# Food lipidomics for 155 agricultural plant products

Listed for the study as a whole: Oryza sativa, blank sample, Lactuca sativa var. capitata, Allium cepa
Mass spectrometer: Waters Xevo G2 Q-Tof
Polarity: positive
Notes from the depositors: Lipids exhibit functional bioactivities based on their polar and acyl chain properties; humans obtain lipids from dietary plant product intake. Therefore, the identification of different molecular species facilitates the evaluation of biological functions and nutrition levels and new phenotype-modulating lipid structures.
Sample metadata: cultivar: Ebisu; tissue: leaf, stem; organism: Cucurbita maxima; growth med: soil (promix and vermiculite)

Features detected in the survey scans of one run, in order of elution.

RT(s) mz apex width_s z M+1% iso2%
453 718.531 3.4e2 6 - - -
453 279.153 3.3e2 10 - - -
453 626.427 3.3e2 10 - - -
454 1179.779 1.7e3 10 1 110 -
454 190.957 1.7e3 6 - - -
454 188.958 1.4e3 15 - - -
454 1009.852 1.1e3 8 - - -
454 671.605 4.8e2 8 - - -
454 789.680 4.5e2 13 - - -
454 579.422 4.4e2 5 - - -
454 671.454 4.0e2 14 - - -
454 1010.887 3.9e2 3 - - -
454 673.482 3.6e2 10 - - -
455 149.931 1.6e3 14 - - -
455 688.492 1.5e3 19 - - -
455 763.673 1.1e3 6 - - -
455 552.422 9.2e2 10 - - -
455 413.319 8.9e2 5 - - -
455 786.752 8.7e2 5 - - -
455 678.670 6.3e2 5 - - -
455 685.479 4.4e2 6 - - -
455 137.133 3.7e2 19 - - -
456 147.932 1.7e3 17 - - -
456 595.487 1.6e3 9 1 46 -
456 457.378 8.7e2 5 - - -
456 597.435 7.7e2 8 - - -
456 643.423 6.7e2 9 - - -
456 1183.782 6.4e2 5 - - -
456 573.483 4.5e2 11 - - -
456 267.212 4.3e2 7 - - -
456 691.516 4.1e2 8 - - -
456 598.428 3.5e2 10 - - -
457 726.696 1.5e3 6 - - -
457 147.929 1.5e3 7 - - -
457 754.686 8.5e2 8 - - -
457 710.476 7.9e2 10 - - -
457 268.217 5.4e2 8 - - -
457 785.584 4.5e2 4 - - -
457 443.359 4.3e2 4 - - -
458 765.621 7.8e2 9 - - -
458 170.123 3.7e2 6 - - -
458 711.488 3.0e2 7 - - -
459 911.799 1.1e3 9 - - -
459 942.805 5.6e2 8 - - -
460 873.699 1.4e3 7 - - -
460 938.778 1.0e3 9 - - -
460 598.442 6.2e2 11 - - -
460 895.556 6.2e2 8 - - -
460 705.709 6.0e2 7 - - -
460 1544.200 4.6e2 8 - - -
460 870.638 4.2e2 13 - - -
460 534.430 3.1e2 8 - - -
463 188.959 1.1e3 11 - - -
463 897.747 1.1e3 8 - - -
463 780.718 6.9e2 8 - - -
463 656.609 6.8e2 8 - - -
463 712.482 4.8e2 7 - - -
463 830.720 4.4e2 4 - - -
463 898.781 3.5e2 8 - - -
464 781.706 4.7e2 9 - - -
465 756.560 1.0e3 10 - - -
465 1212.958 7.1e2 9 - - -
466 860.748 4.2e2 8 - - -
467 893.543 8.3e2 22 - - -
467 691.510 4.6e2 8 - - -
467 1010.869 3.2e2 17 - - -
468 706.644 1.4e3 7 - - -
468 217.196 1.2e3 7 - - -
468 203.180 9.7e2 9 - - -
468 327.305 7.6e2 7 - - -
468 694.652 6.9e2 13 - - -
468 758.576 6.6e2 13 - - -
468 557.437 6.1e2 6 - - -
468 712.498 5.9e2 12 - - -
468 1213.993 5.2e2 11 - - -
468 599.463 5.0e2 10 - - -
468 747.629 4.0e2 12 - - -
468 908.530 4.0e2 8 - - -
470 794.681 1.7e3 6 - - -
470 599.486 1.5e3 5 - - -
470 205.194 9.9e2 6 - - -
470 149.131 9.3e2 6 - - -
470 395.296 9.0e2 5 - - -
470 217.125 6.8e2 5 - - -
470 710.465 6.4e2 14 - - -
470 603.477 6.3e2 15 - - -
470 341.322 6.2e2 6 - - -
470 190.955 6.2e2 15 - - -
470 638.658 6.1e2 10 - - -
470 427.375 4.6e2 5 - - -
470 219.210 4.4e2 6 - - -
472 780.657 1.2e3 8 1 79 -
472 694.628 1.1e3 13 - - -
472 894.548 6.1e2 14 - - -
472 689.506 5.5e2 10 - - -
472 1022.872 3.7e2 11 - - -
474 831.685 6.5e2 8 - - -
474 1038.863 4.8e2 7 - - -
474 778.518 4.2e2 16 - - -
474 708.653 3.4e2 14 - - -
474 885.767 3.0e2 11 - - -
475 795.691 9.9e2 11 - - -
475 410.384 5.8e2 5 - - -
475 668.657 5.7e2 7 - - -
475 987.849 5.5e2 6 - - -
477 1036.871 8.8e2 12 - - -
477 884.780 5.6e2 6 - - -
477 796.746 4.4e2 11 - - -
478 944.836 1.0e3 8 - - -
478 832.734 6.7e2 6 - - -
478 576.574 4.7e2 5 - - -
478 910.801 3.6e2 9 - - -
478 693.433 3.5e2 5 - - -
478 671.456 3.3e2 8 - - -
479 688.482 1.1e3 9 - - -
479 409.381 1.1e3 12 - - -
479 939.800 5.4e2 5 - - -
479 898.661 4.6e2 15 - - -
479 1064.912 3.2e2 8 - - -
480 861.763 8.3e2 4 - - -
480 1009.875 3.3e2 7 - - -
481 149.018 8.9e2 6 - - -
481 782.571 4.5e2 4 - - -
481 855.506 6.9e2 3 - - -
481 575.579 6.6e2 7 - - -
481 966.824 5.6e2 5 1 88 -
481 892.525 5.6e2 5 - - -
481 908.507 3.0e2 4 - - -
481 705.624 9.2e2 4 - - -
481 757.545 6.2e2 4 - - -
481 642.581 3.7e2 5 - - -
481 916.836 3.0e2 7 - - -
482 1008.861 6.1e2 2 - - -
482 893.527 6.0e2 7 - - -
482 1024.885 5.1e2 7 - - -
482 877.831 3.7e2 3 - - -
482 895.541 3.5e2 5 - - -
483 170.130 9.8e2 28 - - -
483 699.646 8.4e2 6 1 54 -
483 902.715 3.6e2 6 - - -
483 699.634 7.4e2 4 1 61 -
483 338.343 6.1e2 5 - - -
483 207.154 5.1e2 3 - - -
483 892.541 3.1e2 4 - - -
484 754.726 1.2e3 8 - - -
484 693.457 6.3e2 4 - - -
484 923.783 5.8e2 5 1 92 -
484 573.482 4.2e2 5 - - -
484 924.784 4.6e2 4 - - -
484 939.823 4.6e2 6 - - -
484 755.740 3.1e2 6 - - -
485 783.719 8.8e2 9 - - -
485 853.804 6.7e2 2 1 40 -
486 1240.987 9.8e2 5 - - -
486 778.545 7.1e2 4 - - -
486 809.729 7.0e2 5 - - -
486 758.563 5.5e2 3 - - -
486 784.557 4.4e2 5 - - -
486 922.786 1.3e3 5 - - -
486 894.542 8.1e2 8 - - -
486 691.505 3.9e2 3 1 57 -
486 688.493 1.2e3 11 1 50 -
486 782.726 9.8e2 1 - - -
486 538.448 8.1e2 13 - - -
486 771.523 8.1e2 4 - - -
486 167.031 7.2e2 2 - - -
486 772.511 5.8e2 5 - - -
486 768.643 5.3e2 8 - - -
486 177.163 4.7e2 4 - - -
486 971.857 4.1e2 2 - - -
487 773.521 1.6e3 3 - - -
487 893.550 8.2e2 5 - - -
487 1241.981 7.9e2 3 - - -
487 895.557 4.8e2 4 - - -
487 693.449 3.7e2 2 - - -
487 1067.954 3.7e2 3 - - -
487 188.960 1.1e3 2 - - -
487 1242.005 8.8e2 3 - - -
487 712.484 8.5e2 3 - - -
487 809.753 8.5e2 3 - - -
487 795.704 6.3e2 2 - - -
487 873.572 5.1e2 6 - - -
487 171.147 4.5e2 2 - - -
487 1036.884 3.7e2 2 - - -
487 149.931 1.2e3 9 - - -
487 147.932 1.1e3 9 - - -
487 812.636 4.2e2 2 - - -
487 883.591 4.0e2 2 - - -
487 1068.365 3.7e2 2 - - -
488 772.694 1.6e3 2 1 45 -
488 709.667 8.1e2 2 - - -
488 392.282 6.0e2 3 - - -
488 884.768 5.7e2 7 - - -
488 690.490 5.4e2 3 - - -
488 794.696 5.4e2 2 - - -
488 167.036 4.2e2 4 - - -
488 1317.005 3.9e2 2 - - -
488 1242.977 3.7e2 2 - - -
488 794.718 8.5e2 3 - - -
488 690.523 7.9e2 4 - - -
488 767.662 6.7e2 3 - - -
488 338.344 4.7e2 13 - - -
488 535.437 3.8e2 12 - - -
488 755.727 3.7e2 5 - - -
488 774.526 3.4e2 5 - - -
488 706.642 1.0e3 3 - - -
488 890.045 5.7e2 3 - - -
488 965.781 4.2e2 6 - - -
488 780.537 4.0e2 4 - - -
488 889.765 3.9e2 7 - - -
488 872.571 1.2e3 12 - - -
488 658.617 9.3e2 6 - - -
488 796.722 8.6e2 5 - - -
488 757.552 6.0e2 4 - - -
488 716.523 5.2e2 4 - - -
488 795.621 4.3e2 2 - - -
488 779.542 3.7e2 3 - - -
488 714.494 3.6e2 4 - - -
489 1022.887 1.5e3 5 1 83 28
489 809.739 6.9e2 5 - - -
489 1063.922 3.7e2 3 - - -
489 710.670 3.4e2 2 - - -
489 685.644 3.0e2 5 - - -
489 706.649 7.8e2 7 1 71 -
489 867.693 4.3e2 6 - - -
490 931.777 4.0e2 7 1 92 -
490 690.613 3.4e2 6 - - -
491 962.830 6.5e2 5 - - -
491 861.732 6.2e2 5 - - -
491 852.706 4.7e2 5 - - -
492 889.805 7.2e2 7 - - -
492 190.963 5.5e2 6 - - -
492 689.608 3.4e2 9 - - -
493 714.512 6.3e2 7 - - -
493 1007.840 4.1e2 6 - - -
493 688.582 4.1e2 5 - - -
493 573.478 3.9e2 8 - - -
493 824.761 3.7e2 5 - - -
493 814.728 3.1e2 4 - - -
494 877.719 9.3e2 5 - - -
494 554.585 7.8e2 4 1 47 -
494 878.739 7.7e2 4 - - -
494 893.687 4.0e2 4 - - -
494 915.833 3.1e2 5 - - -
494 877.732 8.5e2 6 - - -
494 603.484 7.6e2 7 - - -
494 774.733 5.8e2 6 - - -
494 965.770 4.2e2 5 - - -
494 537.557 4.0e2 4 - - -
494 279.162 3.9e2 11 - - -
494 716.512 3.4e2 4 - - -
494 809.751 3.4e2 3 - - -
495 690.512 6.2e2 5 - - -
495 129.103 4.3e2 19 - - -
496 665.678 1.2e3 5 1 37 -
496 682.694 6.6e2 3 - - -
496 904.754 5.5e2 3 - - -
496 647.672 5.3e2 2 - - -
496 903.720 3.2e2 3 - - -
496 791.782 8.5e2 3 1 25 -
496 710.476 6.7e2 7 - - -
496 188.959 5.9e2 4 - - -
496 392.286 5.2e2 8 - - -
496 167.033 4.0e2 10 - - -
497 903.731 8.9e2 2 - - -
497 859.713 8.5e2 3 - - -
497 395.364 7.6e2 3 1 28 -
497 683.700 4.7e2 3 - - -
497 836.757 3.7e2 9 - - -
497 778.530 6.2e2 5 - - -
497 965.753 3.3e2 4 - - -
497 992.836 1.4e3 5 1 82 -
497 147.935 7.1e2 4 - - -
497 780.549 5.7e2 4 - - -
497 554.579 4.2e2 2 - - -
497 691.506 3.2e2 3 - - -
497 118.086 3.0e2 3 - - -
498 798.742 1.5e3 6 1 34 -
498 714.494 4.5e2 3 - - -
498 392.294 4.5e2 1 - - -
498 604.469 4.2e2 2 - - -
498 706.645 4.2e2 2 - - -
498 902.797 3.1e2 5 - - -
498 834.754 8.7e2 3 1 54 -
498 656.603 5.4e2 5 - - -
498 392.280 5.2e2 6 - - -
498 994.810 5.0e2 2 - - -
498 998.898 5.0e2 3 - - -
498 747.598 4.4e2 4 - - -
498 837.765 1.0e3 5 1 76 48
498 689.491 6.3e2 2 - - -
499 714.642 4.6e2 2 - - -
499 903.786 3.6e2 3 - - -
499 893.542 8.0e2 13 - - -
499 714.506 6.7e2 3 - - -
499 901.793 6.2e2 8 - - -
499 799.737 4.6e2 4 - - -
500 714.663 1.5e3 5 - - -
500 993.801 9.1e2 8 - - -
500 757.565 4.3e2 6 - - -
500 711.467 3.1e2 2 - - -
500 655.601 1.2e3 2 - - -
500 838.781 7.2e2 4 - - -
500 690.517 4.9e2 1 - - -
500 689.601 3.9e2 2 - - -
500 758.554 3.7e2 9 - - -
500 864.805 5.0e2 2 - - -
500 767.632 3.9e2 3 - - -
500 714.535 3.9e2 1 - - -
500 993.768 3.1e2 3 - - -
500 716.524 3.1e2 3 - - -
500 674.631 1.5e3 2 - - -
500 688.487 1.5e3 13 - - -
500 700.664 5.5e2 5 - - -
500 427.378 3.1e2 2 - - -
501 939.810 1.2e3 3 1 88 26
501 707.675 6.1e2 2 - - -
501 606.616 4.9e2 2 - - -
501 217.194 6.9e2 2 - - -
501 925.817 6.6e2 4 - - -
501 706.635 4.6e2 4 - - -
501 757.548 3.3e2 3 - - -
501 188.954 8.8e2 2 - - -
501 863.771 7.3e2 3 - - -
501 827.703 7.0e2 1 - - -
501 767.654 6.6e2 2 1 20 -
501 712.489 5.5e2 2 - - -
501 693.437 5.2e2 5 - - -
501 684.644 4.6e2 3 - - -
501 696.696 4.2e2 3 - - -
501 750.625 6.3e2 2 - - -
501 999.897 4.4e2 5 - - -
501 671.570 4.0e2 2 - - -
501 767.684 3.2e2 2 - - -
501 1034.867 3.1e2 4 1 84 -
502 834.746 9.9e2 1 - - -
502 739.669 6.6e2 5 - - -
502 207.158 3.8e2 3 - - -
502 998.894 3.6e2 3 - - -
502 824.760 1.5e3 4 - - -
502 410.391 9.7e2 3 - - -
502 410.384 1.3e3 6 - - -
502 873.585 5.5e2 2 - - -
502 129.101 4.9e2 2 - - -
502 926.826 4.0e2 2 - - -
502 784.551 3.4e2 4 - - -
502 967.824 3.4e2 3 - - -
502 865.789 3.1e2 2 - - -
502 758.585 3.1e2 2 - - -
502 607.622 3.0e2 3 - - -
503 545.509 1.3e3 3 1 41 -
503 1035.890 5.1e2 1 - - -
503 689.488 4.4e2 3 - - -
503 1037.878 3.2e2 3 - - -
503 976.821 9.8e2 3 - - -
503 149.024 9.8e2 8 - - -
503 700.652 8.9e2 2 - - -
503 924.809 7.5e2 4 - - -
503 1036.897 7.2e2 3 - - -
503 546.521 5.4e2 3 - - -
503 170.127 8.4e2 2 - - -
503 710.466 5.0e2 3 - - -
503 396.380 3.2e2 2 - - -
503 864.787 9.7e2 4 - - -
503 863.788 5.2e2 6 - - -
503 797.758 4.6e2 1 - - -
503 1064.883 4.4e2 2 - - -
503 779.563 4.4e2 2 - - -
503 979.815 4.2e2 2 - - -
503 1000.825 3.7e2 2 - - -
503 199.170 3.7e2 2 - - -
503 873.575 3.6e2 1 - - -
504 190.961 9.5e2 3 - - -
504 860.763 8.0e2 6 - - -
504 973.854 7.0e2 5 - - -
504 750.620 6.7e2 3 - - -
504 827.723 5.7e2 2 - - -
504 147.935 5.4e2 3 - - -
504 978.832 4.4e2 5 - - -
504 171.152 3.1e2 3 - - -
504 939.787 4.8e2 2 - - -
504 853.582 4.4e2 1 - - -
504 637.594 3.6e2 3 - - -
504 573.487 3.3e2 6 - - -
504 606.624 3.2e2 1 - - -
504 893.530 6.3e2 6 - - -
504 199.166 4.1e2 2 - - -
504 1043.815 3.1e2 2 - - -
504 972.859 1.2e3 4 - - -
504 850.782 9.8e2 3 - - -
504 699.642 6.9e2 3 - - -
504 690.489 6.2e2 4 - - -
504 907.522 6.0e2 2 - - -
504 338.336 4.6e2 2 - - -
504 612.572 3.2e2 2 - - -
505 977.827 8.2e2 3 - - -
505 890.818 5.0e2 2 - - -
505 396.360 4.6e2 3 - - -
505 997.876 4.5e2 6 - - -
505 279.160 4.3e2 2 - - -
